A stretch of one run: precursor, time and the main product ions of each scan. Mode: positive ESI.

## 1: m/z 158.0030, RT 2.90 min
(148.0185 0.054) (130.0653 0.043) (125.0027 1.000) (113.0599 0.036) (106.9923 0.287)
(97.0081 0.326) (78.9976 0.117) (72.0814 0.038)

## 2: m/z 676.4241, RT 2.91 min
(403.2913 0.034) (219.0011 0.110) (185.1597 0.305) (183.1622 0.622) (147.1859 0.125)
(74.0971 1.000)

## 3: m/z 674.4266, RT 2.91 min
(292.2278 0.041) (220.8964 0.032) (220.8747 0.043) (185.1595 0.164) (183.1624 0.847)
(147.1860 0.130) (74.0971 1.000)

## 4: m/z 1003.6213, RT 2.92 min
(403.2911 0.333) (401.2957 0.248) (303.3262 0.048) (294.2243 0.035) (292.2274 0.086)
(217.7771 0.150) (185.1597 0.265) (183.1624 1.000) (147.1856 0.157) (74.0971 0.713)

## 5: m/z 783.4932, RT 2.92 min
(756.2908 0.031) (403.2913 0.058) (401.2949 0.089) (294.2245 0.035) (292.2278 0.078)
(185.1593 0.163) (183.1625 1.000) (147.1861 0.162) (74.0971 0.865)

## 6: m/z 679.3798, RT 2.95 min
(352.1831 0.103) (350.1842 0.093) (241.1217 0.143) (205.1444 0.147) (185.1590 0.066)
(183.1625 0.241) (134.0522 0.163) (132.0551 1.000) (96.0785 0.091) (74.0971 0.628)

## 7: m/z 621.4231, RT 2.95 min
(185.1593 0.139) (183.1623 0.535) (147.1857 0.103) (74.0971 1.000)

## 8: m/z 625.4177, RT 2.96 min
(185.1594 0.350) (183.1624 0.237) (147.1855 0.081) (75.1004 0.032) (74.0971 1.000)

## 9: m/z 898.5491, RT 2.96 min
(407.2862 0.064) (405.2901 0.179) (403.2910 0.196) (294.2249 0.115) (292.2267 0.044)
(185.1594 0.721) (184.1654 0.072) (183.1623 0.791) (147.1856 0.187) (74.0971 1.000)

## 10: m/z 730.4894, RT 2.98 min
(292.2283 0.049) (185.1593 0.175) (183.1624 0.900) (147.1857 0.138) (74.0971 1.000)

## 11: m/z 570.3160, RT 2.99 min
(243.1175 0.049) (241.1209 0.096) (222.1840 0.063) (205.1445 0.105) (183.1616 0.152)
(183.1460 0.032) (134.0522 0.244) (132.0552 1.000) (96.0789 0.135) (74.0971 0.765)

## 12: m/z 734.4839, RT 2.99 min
(294.2249 0.031) (185.1594 0.488) (184.1662 0.035) (183.1624 0.495) (147.1857 0.140)
(74.0971 1.000)

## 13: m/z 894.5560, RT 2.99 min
(405.2891 0.048) (403.2917 0.226) (401.2934 0.160) (292.2279 0.088) (185.1593 0.327)
(183.1624 1.000) (147.1857 0.151) (74.0971 0.787)

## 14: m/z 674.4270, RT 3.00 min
(292.2279 0.035) (185.1594 0.171) (183.1625 0.759) (147.1855 0.125) (74.0971 1.000)

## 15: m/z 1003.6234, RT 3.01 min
(405.2898 0.053) (403.2914 0.293) (401.2936 0.282) (294.2249 0.032) (292.2287 0.085)
(185.1593 0.268) (183.1625 1.000) (147.1861 0.144) (74.0971 0.545)

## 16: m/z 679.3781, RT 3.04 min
(352.1836 0.072) (350.1859 0.091) (241.1210 0.132) (205.1451 0.171) (185.1591 0.084)
(183.1626 0.190) (134.0521 0.163) (132.0552 1.000) (96.0785 0.072) (74.0971 0.611)

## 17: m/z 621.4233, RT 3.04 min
(185.1593 0.120) (183.1624 0.484) (147.1857 0.093) (74.0971 1.000)

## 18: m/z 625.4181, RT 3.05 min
(185.1593 0.364) (183.1624 0.275) (147.1859 0.092) (75.1003 0.035) (74.0971 1.000)

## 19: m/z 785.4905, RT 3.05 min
(403.2920 0.125) (401.2975 0.060) (294.2253 0.034) (292.2278 0.049) (221.0360 0.057)
(185.1593 0.345) (183.1625 0.883) (147.1858 0.185) (74.0971 1.000)

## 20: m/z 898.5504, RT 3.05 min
(405.2880 0.153) (403.2921 0.210) (303.3318 0.055) (294.2254 0.094) (219.1004 0.143)
(185.1594 0.667) (184.1644 0.055) (183.1621 0.660) (147.1859 0.222) (74.0971 1.000)

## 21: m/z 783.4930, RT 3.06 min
(403.2914 0.098) (401.2942 0.112) (294.2245 0.033) (292.2269 0.082) (219.9062 0.087)
(219.8845 0.033) (185.1594 0.160) (183.1624 1.000) (147.1854 0.145) (74.0971 0.924)

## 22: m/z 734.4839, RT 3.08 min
(294.2239 0.036) (185.1593 0.489) (184.1662 0.032) (183.1623 0.522) (147.1856 0.132)
(74.0970 1.000)

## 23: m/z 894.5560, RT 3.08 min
(405.2886 0.039) (403.2911 0.209) (401.2943 0.156) (294.2253 0.045) (292.2293 0.058)
(217.8598 0.052) (185.1594 0.310) (183.1623 1.000) (147.1856 0.173) (74.0971 0.782)

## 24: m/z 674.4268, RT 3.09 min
(185.1596 0.162) (183.1625 0.802) (147.1859 0.138) (74.0971 1.000)

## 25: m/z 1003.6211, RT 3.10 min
(405.2885 0.049) (403.2906 0.284) (401.2939 0.274) (294.2260 0.052) (292.2281 0.066)
(185.1594 0.253) (183.1625 1.000) (147.1853 0.154) (74.0971 0.667)

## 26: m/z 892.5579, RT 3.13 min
(403.2913 0.162) (401.2939 0.230) (292.2280 0.083) (185.1593 0.132) (183.1624 1.000)
(147.1857 0.120) (74.0971 0.714)

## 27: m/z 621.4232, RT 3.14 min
(185.1593 0.125) (183.1624 0.504) (147.1857 0.096) (74.0971 1.000)

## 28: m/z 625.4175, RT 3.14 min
(185.1593 0.344) (183.1623 0.262) (147.1855 0.085) (74.0970 1.000)

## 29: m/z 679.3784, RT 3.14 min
(352.1858 0.084) (350.1879 0.086) (241.1210 0.098) (205.1439 0.135) (185.1592 0.076)
(183.1626 0.201) (134.0521 0.218) (132.0552 1.000) (96.0786 0.083) (74.0970 0.609)

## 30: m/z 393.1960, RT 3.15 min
(303.3287 0.209) (74.0971 1.000) (60.9461 0.055) (57.0705 0.115)

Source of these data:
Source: Bacillus subtilis
This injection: treatment: asulam
Data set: ChemProp2-Xenobiotic Metabolism
